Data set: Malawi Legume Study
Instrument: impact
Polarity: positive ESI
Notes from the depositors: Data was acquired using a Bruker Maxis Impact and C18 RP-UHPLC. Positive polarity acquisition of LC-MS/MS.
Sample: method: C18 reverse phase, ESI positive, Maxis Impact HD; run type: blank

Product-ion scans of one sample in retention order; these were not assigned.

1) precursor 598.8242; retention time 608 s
90.977 ... 117,
158.963 ... 215,
200.951 ... 47,
226.952 ... 1000,
294.914 ... 48,
294.948 ... 58,
302.012 ... 44,
362.926 ... 317,
430.914 ... 94

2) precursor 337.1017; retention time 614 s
82.942 ... 546,
111.042 ... 848,
123.041 ... 546,
132.984 ... 909,
188.910 ... 879,
202.916 ... 909,
203.048 ... 848,
217.031 ... 727,
223.070 ... 848,
235.136 ... 1000,
269.081 ... 848,
277.044 ... 546,
321.324 ... 697,
335.312 ... 758

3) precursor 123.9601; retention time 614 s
82.068 ... 102,
83.061 ... 458,
123.964 ... 1000

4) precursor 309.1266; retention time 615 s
90.976 ... 80,
107.963 ... 56,
130.040 ... 77,
164.032 ... 53,
172.983 ... 128,
190.993 ... 68,
208.084 ... 77,
229.140 ... 50,
239.102 ... 68,
240.062 ... 62,
240.969 ... 205,
241.007 ... 65,
275.271 ... 65,
309.130 ... 1000

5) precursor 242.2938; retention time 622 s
90.977 ... 1000,
107.967 ... 588,
125.094 ... 324,
137.090 ... 226,
158.963 ... 226,
172.987 ... 284,
175.955 ... 559,
198.952 ... 167,
215.045 ... 304,
224.065 ... 324

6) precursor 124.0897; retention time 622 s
83.061 ... 13,
107.044 ... 8,
115.965 ... 11,
124.087 ... 1000

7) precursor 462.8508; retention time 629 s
90.976 ... 375,
105.005 ... 43,
158.963 ... 650,
190.901 ... 96,
226.952 ... 1000,
227.960 ... 84,
256.965 ... 85,
259.010 ... 43,
261.960 ... 44,
269.964 ... 46,
422.930 ... 44

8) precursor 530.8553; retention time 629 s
90.976 ... 328,
158.966 ... 185,
200.961 ... 43,
226.951 ... 1000,
227.948 ... 53,
294.951 ... 50,
362.931 ... 53,
394.897 ... 45

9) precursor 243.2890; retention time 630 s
107.967 ... 1000,
162.909 ... 232,
186.108 ... 126,
243.285 ... 649
